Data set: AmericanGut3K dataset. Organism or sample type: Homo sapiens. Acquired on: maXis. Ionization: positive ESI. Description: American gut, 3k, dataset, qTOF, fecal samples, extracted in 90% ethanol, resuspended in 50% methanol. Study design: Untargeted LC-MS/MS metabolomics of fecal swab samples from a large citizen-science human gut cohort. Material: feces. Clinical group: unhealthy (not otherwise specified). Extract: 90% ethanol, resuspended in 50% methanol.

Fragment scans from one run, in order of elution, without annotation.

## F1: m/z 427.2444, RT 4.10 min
427.2453 Th, 100 | 425.7321 Th, 4 | 425.6820 Th, 3 | 425.3055 Th, 4 | 425.2529 Th, 3 | 419.1302 Th, 5
409.7032 Th, 3 | 391.2563 Th, 3 | 390.2637 Th, 4 | 383.3070 Th, 4 | 343.1804 Th, 4 | 319.0990 Th, 4
309.2293 Th, 3 | 306.1673 Th, 3 | 305.1259 Th, 4 | 303.1340 Th, 5 | 271.1669 Th, 3 | 257.1529 Th, 3
255.1286 Th, 3 | 227.1372 Th, 3 | 191.0105 Th, 3 | 172.0484 Th, 3 | 169.1057 Th, 5 | 157.1010 Th, 3
147.0873 Th, 3 | 137.0609 Th, 6 | 126.0233 Th, 3 | 89.0571 Th, 8

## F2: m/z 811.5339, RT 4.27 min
408.2786 Th, 7 | 407.2768 Th, 24 | 406.2650 Th, 20 | 405.2637 Th, 100 | 391.2814 Th, 5 | 390.2705 Th, 7
389.2659 Th, 20 | 388.2537 Th, 16 | 387.2529 Th, 62 | 373.2720 Th, 10 | 372.2607 Th, 5 | 371.2571 Th, 16
370.2435 Th, 7 | 369.2414 Th, 38 | 355.2637 Th, 9 | 353.2457 Th, 8 | 352.2365 Th, 7 | 351.2303 Th, 29
324.2384 Th, 5 | 323.2341 Th, 12 | 305.2257 Th, 11 | 259.1342 Th, 4 | 209.1272 Th, 4 | 197.1341 Th, 5

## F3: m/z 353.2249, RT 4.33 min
353.2293 Th, 100 | 351.1531 Th, 5 | 343.1664 Th, 8 | 338.9969 Th, 5 | 328.0947 Th, 6 | 321.0446 Th, 5
297.2541 Th, 5 | 287.1456 Th, 6 | 282.1501 Th, 7 | 259.1660 Th, 6 | 245.1383 Th, 7 | 238.0426 Th, 5
232.1430 Th, 7 | 223.1272 Th, 6 | 214.9724 Th, 7 | 213.9702 Th, 6 | 195.1391 Th, 7 | 188.1130 Th, 5
181.0405 Th, 5 | 161.0868 Th, 5 | 145.0994 Th, 13 | 133.1015 Th, 5 | 131.0872 Th, 6 | 116.0677 Th, 5
115.0742 Th, 6 | 115.0510 Th, 5 | 105.0020 Th, 6 | 100.0389 Th, 5

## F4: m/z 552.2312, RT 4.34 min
550.3848 Th, 12 | 550.3136 Th, 9 | 549.3685 Th, 9 | 531.2172 Th, 10 | 530.2181 Th, 32 | 529.2167 Th, 100
527.3455 Th, 10 | 517.3201 Th, 10 | 512.2066 Th, 17 | 511.2040 Th, 16 | 493.1849 Th, 22 | 464.1897 Th, 10
450.1057 Th, 10 | 431.2436 Th, 16 | 424.6523 Th, 8 | 413.2342 Th, 19 | 396.2252 Th, 19 | 395.2215 Th, 12
316.1179 Th, 9 | 277.1364 Th, 9 | 221.1401 Th, 17 | 212.1269 Th, 8 | 177.1101 Th, 12 | 168.1049 Th, 18
161.1258 Th, 9 | 160.0506 Th, 12 | 133.0857 Th, 12 | 89.0592 Th, 27

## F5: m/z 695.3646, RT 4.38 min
695.3676 Th, 5 | 677.3588 Th, 5 | 406.2002 Th, 7 | 405.2002 Th, 24 | 387.1908 Th, 6 | 377.2051 Th, 11
343.1649 Th, 14 | 281.1194 Th, 16 | 280.1169 Th, 100 | 252.1224 Th, 14 | 208.0968 Th, 7

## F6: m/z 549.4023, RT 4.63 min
549.4028 Th, 100 | 547.3571 Th, 4 | 546.3741 Th, 2 | 545.9432 Th, 3 | 532.3290 Th, 3 | 454.3282 Th, 3
429.1754 Th, 2 | 351.2267 Th, 3 | 307.1547 Th, 3 | 299.1020 Th, 2 | 288.0815 Th, 2 | 277.1566 Th, 3
240.1325 Th, 3 | 239.1898 Th, 2 | 221.0506 Th, 2 | 215.1702 Th, 2 | 199.1454 Th, 6 | 189.0869 Th, 2
183.1421 Th, 2 | 175.1192 Th, 6 | 169.1020 Th, 3 | 160.0905 Th, 2 | 158.0991 Th, 3 | 133.0854 Th, 3
123.1155 Th, 5 | 113.0595 Th, 2 | 87.0417 Th, 3 | 81.0709 Th, 3

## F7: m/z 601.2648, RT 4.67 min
601.2620 Th, 6 | 599.3127 Th, 5 | 598.3568 Th, 5 | 598.2568 Th, 6 | 581.2895 Th, 8 | 566.7419 Th, 5
545.2990 Th, 5 | 481.2652 Th, 5 | 344.1573 Th, 5 | 305.1475 Th, 6 | 303.1341 Th, 26 | 301.1559 Th, 13
300.1446 Th, 12 | 299.1379 Th, 100 | 285.1256 Th, 14 | 271.1427 Th, 6 | 243.1166 Th, 8 | 232.1340 Th, 6
225.1013 Th, 6 | 224.0950 Th, 9 | 212.1252 Th, 5 | 209.1194 Th, 7 | 201.1626 Th, 6 | 188.0844 Th, 5
177.1121 Th, 5 | 169.1046 Th, 5 | 155.1003 Th, 7 | 133.0824 Th, 6

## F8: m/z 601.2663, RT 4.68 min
601.2634 Th, 11 | 599.4061 Th, 6 | 599.2945 Th, 6 | 598.2701 Th, 5 | 305.1470 Th, 14 | 304.1346 Th, 4
303.1319 Th, 10 | 301.1524 Th, 7 | 300.1373 Th, 11 | 299.1386 Th, 100 | 285.1185 Th, 11 | 271.1415 Th, 6
269.0903 Th, 5 | 257.1262 Th, 5 | 225.1048 Th, 8 | 211.1231 Th, 6 | 197.1066 Th, 4 | 150.0889 Th, 5

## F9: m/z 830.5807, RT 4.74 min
830.5819 Th, 9 | 828.4582 Th, 5 | 784.7012 Th, 5 | 668.3771 Th, 4 | 432.6958 Th, 5 | 429.2592 Th, 68
425.3683 Th, 4 | 425.3081 Th, 28 | 425.2187 Th, 7 | 424.3051 Th, 100 | 423.2324 Th, 6 | 410.2688 Th, 6
401.2358 Th, 4 | 377.1518 Th, 5 | 373.2870 Th, 7 | 372.2632 Th, 24 | 371.2584 Th, 95 | 363.1972 Th, 6
359.6557 Th, 5 | 354.2376 Th, 6 | 353.2498 Th, 20 | 320.2364 Th, 5 | 281.1970 Th, 6 | 259.1613 Th, 5
198.0832 Th, 6 | 187.0867 Th, 5 | 171.0978 Th, 5 | 83.9016 Th, 8

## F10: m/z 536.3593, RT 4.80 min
536.3563 Th, 100 | 533.2814 Th, 9 | 520.3245 Th, 17 | 519.3286 Th, 17 | 518.3571 Th, 9 | 463.2849 Th, 11
457.3309 Th, 10 | 436.7503 Th, 9 | 433.1769 Th, 11 | 432.1236 Th, 9 | 413.2190 Th, 9 | 408.2915 Th, 10
390.3018 Th, 27 | 385.2728 Th, 9 | 372.2887 Th, 14 | 356.2614 Th, 9 | 355.2699 Th, 13 | 297.1833 Th, 11
268.1516 Th, 9 | 261.2145 Th, 10 | 229.1670 Th, 10 | 195.1384 Th, 9 | 171.1147 Th, 10 | 161.0914 Th, 14
159.1165 Th, 10 | 133.0857 Th, 14 | 129.0568 Th, 8 | 121.1024 Th, 12

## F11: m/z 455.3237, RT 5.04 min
455.3262 Th, 34 | 453.2995 Th, 5 | 172.1401 Th, 20 | 171.1365 Th, 100 | 89.0574 Th, 6

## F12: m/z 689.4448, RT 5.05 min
686.4094 Th, 5 | 686.3243 Th, 5 | 614.3873 Th, 5 | 434.1531 Th, 5 | 393.2830 Th, 5 | 392.2852 Th, 12
391.2849 Th, 51 | 375.2784 Th, 9 | 374.2768 Th, 23 | 373.2738 Th, 80 | 357.2739 Th, 5 | 356.2658 Th, 43
355.2633 Th, 100 | 338.2546 Th, 7 | 337.2528 Th, 29 | 319.2511 Th, 5 | 251.1867 Th, 6 | 213.1610 Th, 7
199.1425 Th, 5 | 177.1239 Th, 5 | 175.1469 Th, 5 | 174.1332 Th, 6 | 163.1091 Th, 5 | 151.1106 Th, 9
147.1179 Th, 13 | 145.0983 Th, 8 | 119.0849 Th, 12 | 97.0999 Th, 5

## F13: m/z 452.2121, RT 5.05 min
433.2943 Th, 6 | 375.2355 Th, 5 | 374.2675 Th, 6 | 373.2607 Th, 14 | 373.2189 Th, 4 | 372.2510 Th, 51
371.2386 Th, 6 | 355.2636 Th, 5 | 330.2148 Th, 5 | 300.7772 Th, 6 | 271.1643 Th, 7 | 250.2173 Th, 6
239.1757 Th, 4 | 215.1041 Th, 6 | 201.0210 Th, 5 | 173.0005 Th, 5 | 172.1400 Th, 4 | 171.1937 Th, 5
171.1369 Th, 100 | 161.0567 Th, 5 | 159.1162 Th, 6 | 149.1299 Th, 5 | 149.0573 Th, 7 | 133.1013 Th, 8
124.0512 Th, 6 | 123.0431 Th, 17 | 119.0796 Th, 5 | 89.0614 Th, 4

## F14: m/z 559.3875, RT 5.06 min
559.3912 Th, 10 | 542.3597 Th, 8 | 541.3596 Th, 20 | 177.1116 Th, 5 | 172.1402 Th, 15 | 171.1370 Th, 100
133.0849 Th, 5 | 89.0591 Th, 4

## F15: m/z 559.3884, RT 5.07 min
559.3905 Th, 12 | 542.3542 Th, 4 | 541.3593 Th, 16 | 172.1392 Th, 8 | 171.1371 Th, 100 | 133.0854 Th, 5
89.0577 Th, 4

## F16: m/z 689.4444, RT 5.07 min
459.2804 Th, 9 | 458.3649 Th, 9 | 409.3004 Th, 10 | 409.2228 Th, 9 | 403.2538 Th, 16 | 393.2770 Th, 10
392.2901 Th, 20 | 392.2069 Th, 10 | 391.2803 Th, 10 | 374.2804 Th, 37 | 373.2713 Th, 99 | 373.2034 Th, 9
356.2651 Th, 23 | 355.2623 Th, 100 | 338.2620 Th, 18 | 337.2505 Th, 26 | 275.2058 Th, 10 | 265.1433 Th, 10
229.1043 Th, 12 | 228.1913 Th, 10 | 179.0963 Th, 11 | 177.1085 Th, 11 | 166.0741 Th, 8 | 159.1115 Th, 13
151.1073 Th, 8 | 145.0998 Th, 19 | 120.0859 Th, 9 | 97.9915 Th, 8

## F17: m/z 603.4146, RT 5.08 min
603.4096 Th, 17 | 586.3876 Th, 6 | 585.3843 Th, 15 | 172.1402 Th, 14 | 171.1374 Th, 100 | 133.0844 Th, 9
89.0584 Th, 9

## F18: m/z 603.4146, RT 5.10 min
603.4185 Th, 14 | 585.3839 Th, 17 | 172.1407 Th, 15 | 171.1378 Th, 100 | 133.0844 Th, 5 | 89.0588 Th, 7

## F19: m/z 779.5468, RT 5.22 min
392.2858 Th, 4 | 391.2827 Th, 19 | 390.2715 Th, 23 | 389.2675 Th, 83 | 373.2693 Th, 11 | 372.2603 Th, 29
371.2572 Th, 100 | 355.2621 Th, 8 | 354.2477 Th, 5 | 353.2468 Th, 21 | 335.2361 Th, 7 | 326.2554 Th, 12
325.2519 Th, 42 | 309.2570 Th, 6 | 307.2408 Th, 6 | 213.1624 Th, 5 | 147.1155 Th, 7

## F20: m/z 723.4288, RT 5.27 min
721.4446 Th, 4 | 414.2708 Th, 6 | 413.2648 Th, 14 | 412.2534 Th, 24 | 411.2490 Th, 100 | 373.2726 Th, 7
337.2379 Th, 10

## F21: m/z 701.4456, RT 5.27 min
699.3752 Th, 6 | 699.2973 Th, 15 | 698.4341 Th, 8 | 698.3197 Th, 13 | 427.0887 Th, 5 | 406.2907 Th, 10
391.2678 Th, 9 | 390.2722 Th, 34 | 389.2675 Th, 100 | 372.2605 Th, 11 | 371.2597 Th, 42 | 355.2673 Th, 6
354.2601 Th, 8 | 353.2450 Th, 39 | 325.2629 Th, 5 | 302.2113 Th, 6 | 279.2328 Th, 11 | 259.1714 Th, 10
231.0919 Th, 5 | 215.1782 Th, 6 | 207.1376 Th, 5 | 183.1224 Th, 5 | 159.1229 Th, 7 | 157.1009 Th, 12
149.0978 Th, 5 | 102.0685 Th, 4 | 101.0631 Th, 5 | 89.0573 Th, 5

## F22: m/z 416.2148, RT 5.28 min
416.2191 Th, 5 | 135.0792 Th, 17 | 133.0653 Th, 5 | 120.0866 Th, 11 | 119.0844 Th, 100

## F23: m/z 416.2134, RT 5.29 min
416.2124 Th, 5 | 392.1907 Th, 5 | 391.1428 Th, 5 | 373.2747 Th, 7 | 135.0804 Th, 12 | 120.0867 Th, 13
119.0848 Th, 100

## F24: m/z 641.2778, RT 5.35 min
641.2791 Th, 100 | 639.3002 Th, 44 | 632.4140 Th, 7 | 582.2701 Th, 10 | 581.2619 Th, 37 | 580.2828 Th, 10
579.2839 Th, 17 | 521.2299 Th, 24 | 461.2541 Th, 11 | 461.1942 Th, 8 | 442.2235 Th, 7 | 435.8226 Th, 9
430.2559 Th, 7 | 387.7466 Th, 7 | 353.1989 Th, 12 | 341.1655 Th, 9 | 324.1320 Th, 7 | 314.2709 Th, 7
313.2827 Th, 7 | 301.1597 Th, 8 | 288.9409 Th, 7 | 259.1715 Th, 20 | 253.1376 Th, 9 | 199.1541 Th, 10
166.0866 Th, 9 | 143.0808 Th, 13 | 130.0956 Th, 6 | 120.0816 Th, 7

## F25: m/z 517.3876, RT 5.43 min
517.3844 Th, 100 | 515.3762 Th, 16 | 515.3188 Th, 34 | 515.2603 Th, 19 | 487.3619 Th, 11 | 479.2877 Th, 10
428.1778 Th, 13 | 405.1600 Th, 13 | 387.2347 Th, 10 | 383.2597 Th, 11 | 374.3029 Th, 10 | 335.2052 Th, 10
287.1624 Th, 15 | 279.1982 Th, 13 | 276.1316 Th, 13 | 248.1313 Th, 9 | 243.1687 Th, 11 | 222.1703 Th, 10
221.1899 Th, 9 | 203.0605 Th, 13 | 178.9426 Th, 10 | 177.0893 Th, 10 | 169.0260 Th, 10 | 167.1065 Th, 14
147.1136 Th, 11 | 133.0858 Th, 11 | 95.0483 Th, 10 | 85.9208 Th, 17

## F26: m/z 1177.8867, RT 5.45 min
787.6011 Th, 6 | 786.5975 Th, 20 | 785.5941 Th, 39 | 375.2892 Th, 13 | 358.2818 Th, 26 | 357.2785 Th, 100
339.2675 Th, 6

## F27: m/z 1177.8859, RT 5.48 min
787.6000 Th, 6 | 786.5974 Th, 22 | 785.5930 Th, 45 | 784.5806 Th, 13 | 783.5780 Th, 18 | 375.2889 Th, 13
373.2733 Th, 9 | 358.2817 Th, 27 | 357.2785 Th, 100 | 355.2625 Th, 9 | 339.2681 Th, 6

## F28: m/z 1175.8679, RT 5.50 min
786.5974 Th, 13 | 785.5920 Th, 31 | 784.5818 Th, 28 | 783.5787 Th, 52 | 781.5640 Th, 4 | 375.2884 Th, 12
374.2758 Th, 5 | 373.2726 Th, 19 | 358.2823 Th, 24 | 357.2782 Th, 100 | 356.2652 Th, 5 | 355.2625 Th, 19
339.2668 Th, 6 | 337.2515 Th, 6

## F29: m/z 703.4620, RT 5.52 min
375.2791 Th, 6 | 374.2766 Th, 27 | 373.2730 Th, 96 | 357.2774 Th, 18 | 356.2633 Th, 18 | 355.2630 Th, 100
338.2526 Th, 6 | 337.2526 Th, 25 | 213.1631 Th, 4 | 211.1472 Th, 7 | 171.1155 Th, 5

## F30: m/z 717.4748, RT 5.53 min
374.2756 Th, 18 | 373.2740 Th, 86 | 357.2744 Th, 15 | 356.2649 Th, 19 | 355.2627 Th, 100 | 338.2529 Th, 5
337.2561 Th, 28 | 285.2178 Th, 5 | 247.1727 Th, 6 | 229.1582 Th, 5 | 213.1600 Th, 6 | 201.1648 Th, 7
199.1479 Th, 4 | 187.1476 Th, 5 | 145.1054 Th, 5 | 133.0956 Th, 4
